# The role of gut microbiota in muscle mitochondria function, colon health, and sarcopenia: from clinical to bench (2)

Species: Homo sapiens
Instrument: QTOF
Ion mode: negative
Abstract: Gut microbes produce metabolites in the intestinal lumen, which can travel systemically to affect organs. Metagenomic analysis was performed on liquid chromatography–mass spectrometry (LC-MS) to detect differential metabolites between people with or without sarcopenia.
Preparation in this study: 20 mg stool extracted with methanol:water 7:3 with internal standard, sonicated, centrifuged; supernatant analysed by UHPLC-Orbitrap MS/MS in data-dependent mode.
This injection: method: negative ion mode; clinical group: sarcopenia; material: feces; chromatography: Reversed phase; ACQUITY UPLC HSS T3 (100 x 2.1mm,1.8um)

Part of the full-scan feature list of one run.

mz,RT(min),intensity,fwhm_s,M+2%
111.020,0.88,4.9e3,4,-
180.067,0.88,2.2e3,7,-
217.003,0.89,4.8e3,2,-
201.026,0.89,2.1e3,3,-
151.026,0.90,9.2e3,7,-
89.025,0.91,6.7e3,5,-
146.966,0.91,1.7e3,7,-
122.025,0.92,3.4e3,5,-
78.035,0.93,2.3e3,5,-
78.959,0.95,3.4e3,18,-
130.088,0.98,5.0e3,4,-
249.978,1.01,1.9e3,13,-
189.957,1.01,1.7e3,13,-
93.046,1.08,2.7e3,3,-
137.036,1.08,2.4e3,2,-
219.847,1.08,2.4e3,4,-
143.865,1.09,1.5e3,4,-
197.808,1.10,1.2e4,2,-
195.811,1.10,9.9e3,2,-
160.842,1.10,8.3e3,2,-
162.839,1.10,6.7e3,2,-
199.805,1.10,5.6e3,2,-
141.868,1.10,2.3e3,5,-
164.837,1.10,1.8e3,2,-
96.961,1.12,1.1e5,6,-
135.031,1.12,1.3e4,2,-
122.025,1.12,9.0e3,2,-
78.035,1.12,8.3e3,2,-
111.021,1.12,6.7e3,2,-
79.958,1.12,5.4e3,5,-
183.016,1.12,4.8e3,2,-
167.021,1.12,3.8e3,2,-
98.957,1.12,3.0e3,8,-
148.044,1.12,2.9e3,3,-
323.099,1.12,1.5e3,3,-
188.056,1.13,4.8e4,2,-
180.067,1.13,1.5e4,3,-
144.066,1.13,4.4e3,3,-
128.036,1.13,3.7e3,3,-
174.077,1.13,1.9e3,2,-
100.077,1.13,1.6e3,2,-
151.027,1.14,1.2e5,3,1
108.021,1.14,5.3e3,3,-
61.989,1.14,3.8e3,4,-
243.062,1.15,8.0e3,3,8
306.058,1.15,5.9e3,3,-
279.038,1.15,5.2e3,3,29
200.056,1.15,1.6e3,4,-
168.047,1.18,2.4e3,3,-
130.088,1.20,9.8e4,3,-
175.025,1.20,9.9e3,4,-
157.014,1.20,4.4e3,4,-
121.045,1.24,4.5e4,4,1
77.055,1.24,8.4e3,4,-
102.028,1.24,3.5e3,4,-
99.009,1.25,4.3e3,4,-
247.906,1.25,1.8e3,5,-
117.020,1.25,3.2e4,4,-
245.909,1.25,2.7e3,4,-
281.885,1.25,2.4e3,4,-
283.882,1.25,2.2e3,4,-
241.884,1.26,4.0e3,4,-
277.860,1.26,3.0e3,4,-
279.857,1.26,2.9e3,4,-
243.881,1.27,2.0e3,5,-
125.874,1.27,1.6e3,21,-
303.050,1.29,1.7e3,4,-
267.074,1.29,3.6e4,4,1
135.031,1.29,2.9e3,4,-
330.068,1.29,1.5e3,4,-
282.084,1.32,6.7e3,3,-
251.078,1.44,4.1e3,5,-
202.072,1.44,5.1e3,6,-
115.041,1.45,2.0e3,6,-
180.053,1.48,3.5e3,5,-
196.048,1.48,3.0e3,5,-
266.089,1.49,3.0e3,5,-
215.886,1.54,2.4e3,6,-
217.884,1.54,1.4e3,6,-
208.062,1.56,2.6e4,6,1
230.043,1.56,1.6e3,6,-
283.068,1.58,1.5e3,9,-
189.957,1.67,1.5e3,82,-
131.035,1.73,8.6e3,4,-
87.046,1.73,5.7e3,5,-
164.072,1.81,7.2e4,4,-
147.046,1.81,3.6e3,4,-
241.083,1.87,6.7e3,3,-
365.947,1.87,2.6e3,3,-
277.060,1.88,3.5e3,3,28
117.056,1.88,1.5e3,4,-
401.924,1.88,1.5e3,3,-
403.920,1.88,1.5e3,3,-
240.051,1.91,1.8e3,6,-
249.978,1.94,1.8e3,96,-
143.865,1.98,2.7e3,165,-
131.035,2.03,4.2e3,4,-
87.046,2.03,2.6e3,3,-
218.103,2.05,5.4e4,3,1
306.991,2.05,3.0e3,3,31
342.968,2.05,2.6e3,3,57
378.944,2.05,2.5e3,3,-
380.941,2.05,1.9e3,3,-
281.098,2.05,1.5e3,3,-
146.083,2.06,2.7e3,3,-
88.041,2.06,1.4e3,3,-
228.124,2.10,3.2e3,3,-
229.155,2.18,2.2e3,3,-
228.124,2.26,1.8e3,3,-
160.041,2.27,2.8e4,3,-
206.046,2.27,1.5e4,3,-
153.019,2.27,5.3e3,4,-
178.051,2.27,4.1e3,3,-
162.056,2.27,2.7e3,3,-
109.030,2.27,2.1e3,5,-
159.032,2.27,1.7e3,3,-
545.127,2.30,1.6e3,3,-
254.067,2.31,1.5e3,3,-
184.062,2.32,2.5e3,3,-
208.113,2.36,5.4e3,3,-
129.056,2.37,1.1e4,4,-
203.083,2.38,1.5e4,3,-
131.071,2.41,6.3e3,3,-
145.051,2.41,2.4e3,3,-
198.033,2.43,4.1e3,3,34
165.056,2.45,2.3e3,7,-
222.077,2.51,1.6e3,3,-
145.051,2.52,1.5e3,3,-
141.868,2.55,4.3e3,166,-
129.056,2.57,1.6e4,4,-
324.022,2.60,2.3e3,3,-
157.087,2.69,2.2e4,2,-
325.007,2.69,2.9e3,3,8
178.055,2.75,5.6e4,3,2
121.029,2.82,2.2e3,5,-
165.020,2.83,1.6e3,5,-
138.056,2.85,1.8e3,3,-
358.197,2.87,1.5e3,4,-
1076.562,2.88,2.5e3,3,48
568.773,2.88,1.5e3,3,-
504.177,2.90,2.4e3,4,-
333.134,2.95,1.9e3,3,-
250.072,3.02,3.8e3,3,-
183.083,3.03,8.5e4,3,1
343.923,3.03,3.0e3,3,89
139.092,3.04,5.5e3,3,-
182.075,3.04,2.0e3,3,-
229.098,3.08,2.0e3,3,-
159.066,3.09,3.9e3,3,-
87.046,3.10,1.8e4,4,-
151.040,3.11,2.1e3,3,-
162.839,3.13,5.6e3,206,-
411.107,3.16,1.8e3,3,-
375.130,3.16,1.7e3,3,-
438.125,3.16,1.6e3,3,-
516.212,3.19,1.6e3,3,-
340.155,3.20,1.9e3,3,-
285.171,3.25,2.0e4,3,-
321.147,3.25,2.7e3,3,36
348.165,3.25,1.5e3,3,-
160.842,3.36,6.4e3,206,-
311.881,3.36,1.6e3,3,-
313.878,3.36,1.4e3,3,-
107.051,3.36,8.0e3,3,-
377.134,3.37,2.1e3,3,-
172.098,3.40,1.6e3,3,-
131.071,3.43,1.5e3,3,-
331.118,3.44,1.6e3,3,-
337.038,3.49,4.2e3,4,-
255.066,3.49,1.5e3,4,-
190.051,3.53,1.8e4,3,-
146.061,3.53,7.5e3,3,-
209.046,3.55,1.7e3,10,-
206.082,3.55,4.4e3,3,-
164.836,3.56,1.8e3,203,-
321.145,3.56,1.5e3,3,-
159.066,3.57,7.3e3,3,-
115.077,3.58,1.8e3,3,-
119.053,3.59,1.6e3,22,-
169.050,3.60,5.3e3,3,-
125.061,3.60,5.1e3,3,-
121.029,3.63,1.9e3,3,-
145.087,3.64,3.1e3,23,-
321.145,3.67,5.5e3,3,-
357.121,3.68,1.7e3,3,-
259.144,3.68,1.6e3,3,-
241.108,3.70,8.0e3,3,-
468.245,3.75,1.4e3,3,-
173.082,3.76,6.7e3,2,-
435.092,3.80,2.2e3,3,-
165.056,3.80,1.5e3,4,-
217.108,3.90,2.0e3,4,-
165.056,3.94,3.8e3,3,-
187.007,3.97,2.5e3,4,-
500.217,3.99,4.1e3,2,-
317.113,3.99,2.4e3,3,-
98.067,4.00,8.6e4,3,-
112.082,4.00,5.5e3,3,-
323.161,4.00,1.6e3,5,-
156.072,4.00,6.2e4,3,1
